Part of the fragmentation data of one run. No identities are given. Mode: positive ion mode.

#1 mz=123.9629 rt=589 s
83.062 45
107.055 23
123.966 100

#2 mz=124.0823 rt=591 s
84.043 88
84.064 100

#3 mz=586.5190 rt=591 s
158.973 11
216.928 10
226.952 34
253.881 11
280.310 10
316.845 10
420.888 14
583.369 22
583.887 10
586.525 100

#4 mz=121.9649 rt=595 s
120.963 5
121.082 8
121.966 100
122.072 5
122.098 15

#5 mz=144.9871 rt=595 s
121.966 100
131.962 11

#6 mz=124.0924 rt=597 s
82.065 87
83.047 46
83.060 100
96.044 41
116.970 56

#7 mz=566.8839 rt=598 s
90.978 19
145.103 8
158.964 31
226.952 100
227.955 10
282.283 14
299.308 9
362.924 22
430.918 33
564.381 17

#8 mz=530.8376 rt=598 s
90.977 15
124.087 5
158.965 46
226.909 5
226.952 100
227.958 7
265.081 5
326.944 6
362.919 6
527.420 5

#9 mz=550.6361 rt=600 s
216.921 3
226.956 3
243.946 3
298.347 2
299.349 6
300.349 2
345.242 2
533.284 2
548.610 3
550.632 100

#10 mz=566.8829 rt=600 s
90.978 15
158.965 23
216.920 7
226.954 100
298.120 7
310.308 7
329.148 8
362.925 20
430.915 14
435.019 7

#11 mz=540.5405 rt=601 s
200.950 27
226.956 22
284.293 18
285.304 10
336.932 24
371.159 12
404.913 17
522.525 39
523.532 26
540.534 100

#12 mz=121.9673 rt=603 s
120.976 6
121.966 100
122.074 15
122.096 6

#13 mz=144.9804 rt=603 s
121.966 100
123.966 6
131.960 10
144.981 25

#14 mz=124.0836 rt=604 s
83.059 2
106.071 1
107.059 2
122.082 1
124.087 100

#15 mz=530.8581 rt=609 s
90.978 30
136.008 6
158.965 57
216.918 5
218.922 5
226.952 100
294.940 5
394.893 6
465.032 5
470.163 5

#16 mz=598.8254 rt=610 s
90.977 41
158.964 42
200.968 8
226.955 100
227.958 8
298.001 9
326.957 8
329.023 13
362.929 52
430.915 33

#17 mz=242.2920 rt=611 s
90.976 86
107.966 100
175.034 67
176.035 29
186.103 17
199.997 17
200.113 21

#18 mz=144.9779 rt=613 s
121.966 100
131.961 11

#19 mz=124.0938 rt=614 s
83.058 100
95.061 27
107.061 20
117.030 25

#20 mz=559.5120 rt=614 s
80.947 14
82.945 11
90.969 10
158.966 11
226.954 41
290.965 9
352.897 13
354.904 9
491.037 9
559.519 100

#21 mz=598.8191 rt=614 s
90.974 12
158.963 36
226.950 100
263.962 9
294.939 16
312.326 10
337.119 9
362.924 31
430.914 8
596.363 8

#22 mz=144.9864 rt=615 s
121.966 100
123.964 5
131.961 14

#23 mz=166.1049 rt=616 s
124.087 100
125.089 64
139.984 13
148.081 13
149.087 19
149.114 24

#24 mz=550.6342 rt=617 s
132.985 2
158.963 3
236.996 2
298.350 5
299.348 3
345.238 2
352.880 2
502.843 2
548.617 2
550.628 100

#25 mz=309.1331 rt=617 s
85.054 6
90.978 22
172.982 13
175.953 9
212.117 8
237.121 7
249.150 10
251.097 7
307.183 7
309.132 100

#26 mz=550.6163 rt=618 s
158.969 38
226.953 49
243.942 55
275.045 17
296.336 27
298.343 100
299.344 34
345.243 20
415.147 18
547.308 18

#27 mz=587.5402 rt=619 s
158.968 18
216.925 26
226.952 12
270.983 8
317.089 8
383.002 10
418.909 8
500.967 8
531.382 8
587.549 100

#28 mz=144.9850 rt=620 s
121.966 100
123.964 9
131.961 12
144.982 30

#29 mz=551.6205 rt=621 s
90.976 23
137.050 20
226.952 50
296.336 20
298.172 21
298.351 100
299.345 46
349.209 22
491.307 19
549.376 20

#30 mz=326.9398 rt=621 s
80.947 4
90.976 100
158.964 41
190.899 5
191.024 5
284.139 5
309.131 5

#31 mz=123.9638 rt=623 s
83.060 100
107.060 19
123.964 92

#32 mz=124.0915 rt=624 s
83.056 32
84.035 57
107.060 100

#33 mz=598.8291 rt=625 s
90.973 14
158.961 19
160.963 8
226.953 100
227.956 14
294.942 23
362.925 32
363.937 10
430.918 16
504.926 9

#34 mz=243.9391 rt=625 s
90.976 10
107.968 16
175.031 6
203.142 4
225.077 5
242.246 4
242.284 100

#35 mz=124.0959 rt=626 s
83.062 100
85.076 34
95.004 47
107.061 40

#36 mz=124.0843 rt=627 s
83.066 2
96.064 1
107.062 1
112.853 1
124.087 100

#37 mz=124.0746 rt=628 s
83.058 100
107.059 77
122.083 38

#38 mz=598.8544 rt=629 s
90.976 7
158.964 28
175.908 5
226.954 100
270.983 7
324.889 5
362.926 14
394.912 6
430.916 11
596.604 5

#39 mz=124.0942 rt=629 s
83.059 100
84.080 22

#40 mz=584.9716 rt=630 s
195.971 98
216.926 53
226.952 46
235.966 27
263.962 33
299.304 36
310.085 27
399.928 43
535.905 35
582.871 100

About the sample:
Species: Homo sapiens
Mass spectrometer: impact
Sample: method: C18 reverse phase, ESI positive, Maxis Impact HD; clinical group: healthy; time: day 18; extract: ethanol-water (9:1); material: feces
Data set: Malawi Legume Study
Repository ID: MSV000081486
